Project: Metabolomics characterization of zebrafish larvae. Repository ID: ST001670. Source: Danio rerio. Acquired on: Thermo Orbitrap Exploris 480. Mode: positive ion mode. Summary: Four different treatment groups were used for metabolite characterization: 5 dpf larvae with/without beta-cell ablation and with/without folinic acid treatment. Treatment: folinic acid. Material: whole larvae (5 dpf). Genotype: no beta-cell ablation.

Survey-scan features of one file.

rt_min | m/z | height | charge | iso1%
2.85 | 358.140 | 3.1e5 | - | -
2.85 | 313.148 | 3.0e5 | - | -
2.85 | 379.300 | 2.2e5 | - | -
2.85 | 759.638 | 2.2e5 | - | -
2.85 | 763.532 | 2.2e5 | - | -
2.85 | 361.107 | 2.0e5 | - | -
2.85 | 636.424 | 1.6e5 | - | -
2.85 | 716.450 | 1.6e5 | - | -
2.85 | 741.591 | 1.5e5 | - | -
2.85 | 812.540 | 1.4e5 | - | -
2.85 | 258.170 | 1.4e5 | - | -
2.85 | 253.165 | 1.2e5 | - | -
2.85 | 660.424 | 1.1e5 | - | -
2.85 | 734.498 | 8.6e4 | - | -
2.85 | 304.120 | 8.2e4 | - | -
2.85 | 165.112 | 7.7e4 | - | -
2.87 | 378.358 | 4.8e5 | 1 | 24
2.87 | 522.237 | 4.7e5 | - | -
2.87 | 160.133 | 3.6e5 | - | -
2.87 | 432.249 | 2.2e5 | - | -
2.87 | 550.350 | 2.0e5 | - | -
2.87 | 414.297 | 1.8e5 | - | -
2.87 | 500.374 | 1.6e5 | - | -
2.87 | 228.159 | 1.5e5 | - | -
2.87 | 466.410 | 1.5e5 | - | -
2.87 | 314.218 | 1.4e5 | - | -
2.87 | 358.111 | 1.3e5 | - | -
2.87 | 622.407 | 1.3e5 | - | -
2.87 | 223.154 | 1.3e5 | - | -
2.87 | 731.607 | 1.2e5 | - | -
2.87 | 340.233 | 1.2e5 | - | -
2.87 | 620.393 | 1.2e5 | - | -
2.87 | 376.223 | 1.2e5 | - | -
2.87 | 676.454 | 1.1e5 | - | -
2.87 | 175.086 | 1.1e5 | - | -
2.87 | 694.466 | 9.5e4 | - | -
2.87 | 855.579 | 8.9e4 | - | -
2.87 | 402.270 | 7.3e4 | - | -
2.88 | 434.174 | 5.9e5 | - | -
2.88 | 474.356 | 5.7e5 | 1 | 34
2.88 | 377.157 | 5.2e5 | - | -
2.88 | 580.362 | 5.0e5 | 1 | 32
2.88 | 556.302 | 4.9e5 | 1 | 30
2.88 | 680.386 | 4.1e5 | 1 | 26
2.88 | 528.272 | 3.5e5 | - | -
2.88 | 533.326 | 3.3e5 | - | -
2.88 | 487.354 | 3.2e5 | - | -
2.88 | 179.078 | 2.9e5 | - | -
2.88 | 606.377 | 2.2e5 | - | -
2.88 | 594.377 | 2.0e5 | - | -
2.88 | 480.278 | 2.0e5 | - | -
2.88 | 666.435 | 1.8e5 | - | -
2.88 | 267.180 | 1.7e5 | - | -
2.88 | 397.311 | 1.7e5 | - | -
2.88 | 461.338 | 1.6e5 | - | -
2.88 | 504.281 | 1.6e5 | - | -
2.88 | 413.269 | 1.4e5 | - | -
2.88 | 524.335 | 1.3e5 | - | -
2.88 | 614.427 | 1.1e5 | - | -
2.88 | 318.174 | 1.0e5 | - | -
2.88 | 676.419 | 9.9e4 | - | -
2.88 | 176.074 | 9.7e4 | - | -
2.88 | 358.244 | 9.6e4 | - | -
2.89 | 372.311 | 6.8e5 | - | -
2.89 | 377.059 | 6.5e5 | - | -
2.89 | 370.295 | 4.9e5 | 1 | 25
2.89 | 636.359 | 3.9e5 | 1 | 35
2.89 | 386.327 | 3.6e5 | - | -
2.89 | 489.096 | 3.3e5 | - | -
2.89 | 256.090 | 3.2e5 | - | -
2.89 | 392.280 | 3.1e5 | - | -
2.89 | 385.274 | 3.0e5 | - | -
2.89 | 448.344 | 2.9e5 | 1 | 39
2.89 | 358.295 | 2.9e5 | - | -
2.89 | 422.327 | 2.8e5 | - | -
2.89 | 308.070 | 2.6e5 | - | -
2.89 | 454.292 | 2.1e5 | - | -
2.89 | 548.306 | 2.0e5 | - | -
2.89 | 441.369 | 1.9e5 | - | -
2.89 | 415.353 | 1.8e5 | - | -
2.89 | 724.412 | 1.8e5 | - | -
2.89 | 335.189 | 1.8e5 | - | -
2.89 | 627.292 | 1.5e5 | - | -
2.89 | 480.308 | 1.4e5 | - | -
2.89 | 243.059 | 1.2e5 | - | -
2.89 | 412.342 | 1.2e5 | - | -
2.89 | 636.388 | 1.1e5 | - | -
2.89 | 558.319 | 1.0e5 | - | -
2.89 | 265.165 | 1.0e5 | - | -
2.89 | 377.145 | 9.0e4 | - | -
2.89 | 591.352 | 8.1e4 | - | -
2.89 | 304.158 | 7.5e4 | - | -
2.90 | 359.258 | 7.1e5 | 1 | 33
2.90 | 516.309 | 6.1e5 | 1 | 22
2.90 | 393.285 | 5.1e5 | - | -
2.90 | 636.315 | 4.9e5 | 1 | 45
2.90 | 482.324 | 4.7e5 | 1 | 32
2.90 | 184.073 | 4.4e5 | - | -
2.90 | 556.339 | 4.1e5 | - | -
2.90 | 621.304 | 4.1e5 | - | -
2.90 | 461.113 | 3.9e5 | - | -
2.90 | 445.106 | 3.9e5 | - | -
2.90 | 546.355 | 3.2e5 | 1 | 29
2.90 | 508.341 | 3.2e5 | - | -
2.90 | 371.327 | 3.2e5 | - | -
2.90 | 356.280 | 2.6e5 | - | -
2.90 | 396.311 | 2.6e5 | - | -
2.90 | 508.221 | 2.5e5 | - | -
2.90 | 366.264 | 2.5e5 | - | -
2.90 | 361.274 | 2.4e5 | - | -
2.90 | 584.334 | 2.4e5 | - | -
2.90 | 142.087 | 2.3e5 | - | -
2.90 | 240.232 | 2.2e5 | - | -
2.90 | 273.181 | 2.2e5 | - | -
2.90 | 420.311 | 2.2e5 | - | -
2.90 | 448.035 | 2.1e5 | - | -
2.90 | 630.422 | 2.1e5 | - | -
2.90 | 478.293 | 2.0e5 | - | -
2.90 | 596.355 | 2.0e5 | - | -
2.90 | 269.086 | 1.9e5 | - | -
2.90 | 524.299 | 1.9e5 | - | -
2.90 | 484.364 | 1.9e5 | - | -
2.90 | 417.278 | 1.8e5 | - | -
2.90 | 344.280 | 1.8e5 | - | -
2.90 | 601.334 | 1.8e5 | - | -
2.90 | 638.331 | 1.8e5 | - | -
2.90 | 492.308 | 1.8e5 | - | -
2.90 | 502.293 | 1.8e5 | - | -
2.90 | 350.171 | 1.7e5 | - | -
2.90 | 232.191 | 1.7e5 | - | -
2.90 | 645.303 | 1.6e5 | - | -
2.90 | 506.325 | 1.6e5 | - | -
2.90 | 310.130 | 1.6e5 | - | -
2.90 | 628.405 | 1.5e5 | - | -
2.90 | 562.285 | 1.3e5 | - | -
2.90 | 566.324 | 1.2e5 | - | -
2.90 | 480.345 | 1.2e5 | - | -
2.90 | 395.295 | 1.2e5 | - | -
2.90 | 339.289 | 1.1e5 | - | -
2.90 | 392.218 | 1.1e5 | - | -
2.90 | 573.303 | 1.1e5 | - | -
2.90 | 420.158 | 1.1e5 | - | -
2.90 | 235.118 | 1.0e5 | - | -
2.90 | 599.319 | 1.0e5 | - | -
2.90 | 622.371 | 8.8e4 | - | -
2.90 | 477.249 | 8.6e4 | - | -
2.91 | 839.560 | 5.1e5 | - | -
2.91 | 762.529 | 4.9e5 | - | -
2.91 | 268.118 | 4.7e5 | - | -
2.91 | 603.293 | 3.5e5 | 1 | 28
2.91 | 788.547 | 2.1e5 | - | -
2.91 | 304.300 | 1.8e5 | - | -
2.91 | 583.324 | 1.7e5 | - | -
2.91 | 196.097 | 1.7e5 | - | -
2.91 | 363.268 | 1.6e5 | - | -
2.91 | 851.563 | 1.5e5 | - | -
2.91 | 721.587 | 1.5e5 | - | -
2.91 | 316.248 | 1.5e5 | - | -
2.91 | 510.356 | 1.5e5 | - | -
2.91 | 230.140 | 1.4e5 | - | -
2.91 | 191.091 | 1.3e5 | - | -
2.91 | 453.351 | 1.3e5 | - | -
2.91 | 564.306 | 1.2e5 | - | -
2.91 | 438.298 | 1.2e5 | - | -
2.91 | 419.151 | 1.1e5 | - | -
2.91 | 436.306 | 1.1e5 | - | -
2.91 | 377.284 | 1.0e5 | - | -
2.91 | 156.077 | 1.0e5 | - | -
2.91 | 606.296 | 8.8e4 | - | -
2.92 | 317.305 | 2.4e5 | - | -
2.92 | 888.568 | 2.1e5 | - | -
2.92 | 314.233 | 1.2e5 | - | -
2.92 | 320.106 | 1.2e5 | - | -
2.92 | 270.155 | 1.2e5 | - | -
2.92 | 324.130 | 1.0e5 | - | -
2.92 | 330.228 | 1.0e5 | - | -
2.92 | 181.029 | 9.7e4 | - | -
2.92 | 489.314 | 8.9e4 | - | -
2.92 | 792.577 | 8.5e4 | - | -
2.92 | 394.233 | 7.3e4 | - | -
2.93 | 197.092 | 2.5e5 | - | -
2.93 | 445.288 | 1.0e5 | - | -
2.93 | 364.142 | 9.4e4 | - | -
2.93 | 284.331 | 9.3e4 | - | -
2.93 | 310.311 | 8.7e4 | - | -
2.93 | 356.352 | 7.7e4 | - | -
2.93 | 277.158 | 7.4e4 | - | -
2.94 | 330.337 | 2.1e5 | - | -
2.94 | 432.134 | 2.0e5 | - | -
2.94 | 652.412 | 1.6e5 | - | -
2.94 | 245.186 | 1.4e5 | - | -
2.94 | 789.551 | 1.1e5 | - | -
2.94 | 696.438 | 9.1e4 | - | -
2.94 | 379.249 | 8.2e4 | - | -
2.96 | 564.359 | 3.0e5 | 1 | 26
2.96 | 165.051 | 2.2e5 | - | -
2.96 | 850.560 | 2.2e5 | - | -
2.96 | 608.387 | 2.0e5 | 1 | 36
2.96 | 421.260 | 1.1e5 | - | -
2.96 | 226.128 | 1.0e5 | - | -
